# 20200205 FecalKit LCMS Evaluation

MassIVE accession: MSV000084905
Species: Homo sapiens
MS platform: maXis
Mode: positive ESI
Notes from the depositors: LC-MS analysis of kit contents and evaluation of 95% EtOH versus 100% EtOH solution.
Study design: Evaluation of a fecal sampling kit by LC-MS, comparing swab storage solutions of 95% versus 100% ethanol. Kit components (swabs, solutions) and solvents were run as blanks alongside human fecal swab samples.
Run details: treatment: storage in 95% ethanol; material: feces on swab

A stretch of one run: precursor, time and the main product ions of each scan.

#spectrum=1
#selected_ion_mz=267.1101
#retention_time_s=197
{100.9959, 12}
{107.0549, 12}
{123.0162, 11}
{149.0737, 28}
{153.0333, 17}
{161.0743, 13}
{165.0333, 82}
{166.0385, 25}
{189.0027, 12}
{189.0742, 11}
{203.0899, 52}
{207.0856, 62}
{208.0863, 12}
{211.0410, 13}
{221.0995, 39}
{231.0862, 32}
{249.1001, 40}
{267.1080, 100}
END

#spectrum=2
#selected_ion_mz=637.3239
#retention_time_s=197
{269.1142, 4}
{270.1227, 2}
{271.1294, 6}
{284.1358, 2}
{285.1464, 7}
{329.1378, 2}
{343.1555, 36}
{344.1633, 66}
{345.1668, 16}
{469.2524, 8}
{470.2584, 2}
{512.2352, 6}
{513.2394, 2}
{637.3236, 100}
END

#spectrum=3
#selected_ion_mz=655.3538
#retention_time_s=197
{89.0299, 8}
{133.0621, 10}
{177.0939, 3}
{180.0823, 4}
{305.1678, 3}
{327.1593, 3}
{393.2028, 5}
{437.2321, 4}
{481.2561, 4}
{525.2903, 3}
{644.3627, 12}
{644.8604, 13}
{645.3568, 4}
{652.3417, 15}
{652.8521, 18}
{653.2692, 2}
{653.3558, 9}
{655.3507, 100}
END

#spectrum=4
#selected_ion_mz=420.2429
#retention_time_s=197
{120.0568, 5}
{126.0645, 6}
{128.0470, 10}
{134.0732, 5}
{166.0659, 10}
{168.0803, 20}
{174.1080, 25}
{180.0803, 8}
{206.0991, 6}
{216.1212, 5}
{234.1329, 92}
{235.1346, 13}
{293.1740, 9}
{295.1533, 8}
{359.2222, 20}
{376.2520, 6}
{418.1964, 7}
{420.2445, 100}
END

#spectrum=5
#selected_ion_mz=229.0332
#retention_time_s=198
{115.0261, 1}
{128.0388, 1}
{129.0440, 1}
{131.0231, 1}
{139.0306, 2}
{145.9056, 1}
{146.0862, 1}
{157.0424, 17}
{158.0458, 2}
{183.0675, 1}
{184.0352, 1}
{185.0408, 14}
{195.1212, 1}
{204.0647, 1}
{207.0451, 1}
{218.0793, 1}
{225.0669, 1}
{229.0338, 100}
END

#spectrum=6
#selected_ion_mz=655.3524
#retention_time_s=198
{87.0139, 3}
{89.0287, 9}
{133.0618, 9}
{177.0912, 5}
{180.0819, 6}
{349.1735, 4}
{393.2003, 3}
{437.2316, 3}
{481.2578, 3}
{644.3588, 11}
{644.8578, 9}
{645.3580, 5}
{652.2679, 4}
{652.3411, 14}
{652.8490, 11}
{653.3415, 9}
{653.8484, 4}
{655.3511, 100}
END

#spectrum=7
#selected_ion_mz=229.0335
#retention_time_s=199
{100.0457, 1}
{127.0315, 1}
{128.0377, 10}
{129.0420, 3}
{139.0299, 2}
{153.0414, 1}
{155.0365, 2}
{157.0433, 21}
{158.0461, 2}
{165.0506, 1}
{173.0403, 2}
{185.0420, 14}
{186.0469, 2}
{187.0078, 2}
{191.0254, 1}
{214.0121, 1}
{220.0877, 1}
{229.0342, 100}
END

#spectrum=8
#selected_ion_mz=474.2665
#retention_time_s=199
{136.0630, 29}
{168.0823, 5}
{170.0688, 5}
{180.0811, 11}
{182.0723, 100}
{183.0721, 9}
{471.9017, 4}
{472.2379, 3}
{474.2671, 100}
END

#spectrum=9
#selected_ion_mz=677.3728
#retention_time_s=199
{89.0297, 10}
{120.0563, 3}
{133.0611, 8}
{177.0913, 7}
{180.0802, 3}
{261.1198, 3}
{305.1682, 3}
{393.1943, 3}
{525.2891, 2}
{666.3766, 12}
{666.8756, 10}
{667.3763, 5}
{674.3549, 19}
{674.8764, 13}
{675.2671, 3}
{675.3727, 9}
{675.8579, 3}
{677.3651, 100}
END

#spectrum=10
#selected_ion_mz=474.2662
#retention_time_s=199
{136.0621, 19}
{170.0703, 4}
{180.0824, 10}
{182.0729, 71}
{183.0754, 8}
{460.2957, 2}
{471.2650, 3}
{471.9041, 2}
{472.1901, 3}
{472.2325, 3}
{474.2678, 100}
END

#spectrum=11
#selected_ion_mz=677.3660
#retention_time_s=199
{87.0139, 4}
{89.0298, 5}
{133.0614, 11}
{177.0896, 4}
{180.0807, 5}
{233.0544, 3}
{349.1765, 4}
{393.2045, 5}
{437.2245, 4}
{481.2536, 5}
{525.2906, 2}
{666.3753, 16}
{666.8765, 8}
{667.3817, 3}
{674.3535, 15}
{674.8718, 12}
{675.3654, 8}
{677.3641, 100}
END

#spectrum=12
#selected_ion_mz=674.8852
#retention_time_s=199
{89.0303, 50}
{133.0624, 62}
{177.0912, 35}
{180.0831, 16}
{243.1044, 14}
{261.1192, 19}
{305.1465, 29}
{331.1590, 19}
{349.1775, 21}
{437.2305, 26}
{438.2321, 15}
{481.2601, 21}
{525.2922, 17}
{666.3755, 100}
{666.8763, 83}
{667.3871, 19}
{667.8819, 21}
{673.2869, 24}
END

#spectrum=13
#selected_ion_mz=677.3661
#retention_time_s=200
{89.0306, 6}
{111.0146, 3}
{133.0619, 9}
{137.0326, 3}
{177.0916, 4}
{305.1464, 3}
{321.1666, 3}
{343.1588, 3}
{393.2027, 3}
{437.2285, 4}
{481.2577, 5}
{666.3748, 13}
{666.8731, 12}
{667.3696, 7}
{674.3521, 10}
{674.8661, 11}
{675.3784, 7}
{677.3652, 100}
END

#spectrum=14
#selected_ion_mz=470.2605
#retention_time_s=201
{126.0671, 5}
{152.0467, 3}
{156.0542, 6}
{166.0653, 8}
{180.0816, 9}
{182.0721, 5}
{211.1051, 3}
{212.1111, 5}
{225.1229, 5}
{272.1394, 4}
{285.1469, 7}
{344.1614, 10}
{345.1716, 56}
{346.1215, 5}
{346.1738, 14}
{468.2430, 7}
{468.3034, 14}
{470.2594, 100}
END

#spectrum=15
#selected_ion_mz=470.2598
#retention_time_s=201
{110.0434, 4}
{126.0681, 5}
{156.0534, 5}
{166.0647, 9}
{180.0812, 8}
{181.0854, 3}
{211.1066, 3}
{212.1116, 3}
{225.1221, 3}
{271.1289, 5}
{272.1370, 4}
{285.1468, 11}
{344.1647, 6}
{345.1714, 52}
{346.1745, 13}
{468.2446, 4}
{468.3018, 9}
{470.2595, 100}
END

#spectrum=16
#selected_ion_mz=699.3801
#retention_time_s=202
{89.0299, 9}
{133.0626, 10}
{177.0911, 5}
{180.0812, 3}
{261.1205, 2}
{349.1788, 3}
{393.1993, 2}
{437.2353, 3}
{481.2614, 3}
{569.3130, 2}
{688.3885, 17}
{688.8975, 12}
{689.3928, 6}
{696.3713, 16}
{696.8802, 13}
{697.3644, 7}
{697.3955, 7}
{699.3799, 100}
END

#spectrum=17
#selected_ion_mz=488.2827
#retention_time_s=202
{110.0435, 5}
{160.0660, 2}
{178.0773, 20}
{179.0815, 3}
{180.0816, 3}
{184.0891, 4}
{196.0893, 61}
{197.0912, 7}
{263.1267, 3}
{488.2830, 100}
END

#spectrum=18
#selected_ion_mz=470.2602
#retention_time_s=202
{126.0666, 4}
{166.0655, 7}
{178.0673, 3}
{180.0822, 6}
{194.0638, 2}
{211.1055, 5}
{225.1215, 2}
{227.1356, 2}
{257.1124, 2}
{271.1313, 5}
{272.1365, 5}
{285.1454, 8}
{303.1602, 3}
{344.1641, 6}
{345.1711, 60}
{346.1751, 14}
{468.3015, 3}
{470.2605, 100}
END

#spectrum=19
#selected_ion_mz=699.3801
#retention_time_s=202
{89.0295, 13}
{133.0611, 15}
{177.0873, 6}
{180.0804, 9}
{261.1170, 4}
{287.1335, 5}
{293.1750, 4}
{437.2331, 5}
{481.2553, 6}
{525.2806, 5}
{688.3906, 16}
{688.8842, 21}
{689.3895, 8}
{696.3680, 15}
{696.8882, 21}
{697.3036, 4}
{697.3985, 14}
{699.3781, 100}
END

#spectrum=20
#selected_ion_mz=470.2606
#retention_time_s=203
{126.0655, 2}
{156.0535, 1}
{166.0651, 4}
{180.0826, 3}
{211.1065, 2}
{271.1297, 2}
{272.1397, 3}
{285.1463, 3}
{286.1523, 2}
{344.1628, 3}
{345.1716, 37}
{346.1734, 9}
{468.3022, 2}
{470.2611, 100}
END

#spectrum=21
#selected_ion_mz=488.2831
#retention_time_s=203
{110.0438, 4}
{178.0777, 32}
{179.0811, 4}
{180.0826, 8}
{184.0883, 5}
{196.0898, 92}
{197.0918, 12}
{488.2831, 100}
END

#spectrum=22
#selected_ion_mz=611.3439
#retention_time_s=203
{180.0816, 9}
{194.0614, 4}
{211.1062, 5}
{245.1119, 5}
{271.1293, 4}
{285.1472, 17}
{301.1420, 20}
{329.1367, 4}
{343.1550, 23}
{344.1618, 52}
{345.1672, 13}
{468.2449, 83}
{469.2478, 28}
{470.2539, 6}
{593.3337, 54}
{594.3373, 25}
{595.3427, 4}
{611.3438, 100}
END

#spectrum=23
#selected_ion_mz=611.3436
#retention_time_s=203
{180.0824, 5}
{194.0624, 3}
{211.1043, 3}
{245.1128, 3}
{271.1300, 3}
{285.1471, 10}
{301.1426, 8}
{329.1381, 4}
{343.1556, 14}
{344.1631, 36}
{345.1643, 7}
{468.2446, 50}
{469.2481, 17}
{470.2523, 3}
{593.3327, 44}
{594.3366, 19}
{595.3371, 3}
{611.3439, 100}
END

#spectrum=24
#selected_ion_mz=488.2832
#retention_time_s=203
{160.0647, 5}
{168.0833, 4}
{178.0764, 29}
{179.0802, 4}
{180.0828, 6}
{184.0891, 6}
{196.0896, 94}
{197.0922, 15}
{488.2823, 100}
END

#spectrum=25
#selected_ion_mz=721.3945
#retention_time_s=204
{87.0141, 5}
{89.0288, 11}
{133.0603, 10}
{180.0830, 8}
{279.1010, 4}
{349.1691, 6}
{393.1970, 4}
{473.2171, 6}
{474.2117, 4}
{481.2513, 4}
{525.2831, 5}
{710.3990, 15}
{710.9055, 15}
{711.4073, 5}
{718.3847, 13}
{718.9052, 20}
{719.3822, 7}
{721.3918, 100}
END

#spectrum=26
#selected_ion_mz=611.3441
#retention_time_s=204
{180.0821, 4}
{194.0625, 3}
{211.1042, 2}
{225.1233, 2}
{245.1135, 2}
{285.1461, 9}
{301.1425, 9}
{329.1392, 6}
{343.1555, 13}
{344.1630, 32}
{345.1679, 7}
{468.2446, 51}
{469.2490, 17}
{470.2558, 3}
{593.3326, 49}
{594.3367, 19}
{595.3381, 3}
{611.3444, 100}
END

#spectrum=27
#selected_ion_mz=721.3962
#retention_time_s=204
{86.0656, 6}
{89.0295, 21}
{133.0621, 27}
{177.0935, 9}
{180.0792, 6}
{327.1851, 6}
{472.2008, 15}
{473.2102, 9}
{481.2711, 5}
{525.2956, 6}
{710.4020, 15}
{710.8999, 12}
{711.4064, 6}
{718.3838, 24}
{718.9044, 21}
{719.3346, 7}
{719.4120, 23}
{721.3894, 100}
END

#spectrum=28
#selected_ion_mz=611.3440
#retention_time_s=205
{180.0824, 3}
{194.0630, 2}
{211.1054, 3}
{231.0957, 3}
{285.1470, 6}
{301.1426, 8}
{302.1469, 2}
{329.1388, 4}
{343.1554, 12}
{344.1631, 29}
{345.1667, 8}
{468.2454, 46}
{469.2473, 17}
{470.2509, 3}
{593.3330, 47}
{594.3366, 19}
{595.3386, 3}
{611.3440, 100}
END

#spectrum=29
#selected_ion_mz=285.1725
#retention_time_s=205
{129.0447, 32}
{131.0618, 23}
{141.0467, 15}
{143.0485, 21}
{156.0584, 17}
{158.0740, 39}
{180.0848, 21}
{183.0708, 32}
{183.0985, 20}
{197.1118, 16}
{199.0892, 34}
{204.0792, 13}
{212.0985, 15}
{229.1033, 13}
{234.1470, 14}
{239.1624, 34}
{268.1281, 97}
{285.1743, 100}
END

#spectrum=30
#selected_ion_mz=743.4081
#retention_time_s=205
{89.0294, 11}
{133.0614, 10}
{177.0932, 4}
{180.0823, 8}
{285.1071, 4}
{352.1830, 3}
{353.1738, 5}
{370.2019, 4}
{483.2937, 5}
{525.2838, 4}
{732.4155, 17}
{732.9173, 10}
{733.4211, 7}
{740.3973, 15}
{740.9282, 28}
{741.2805, 4}
{741.4250, 13}
{743.4072, 100}
END
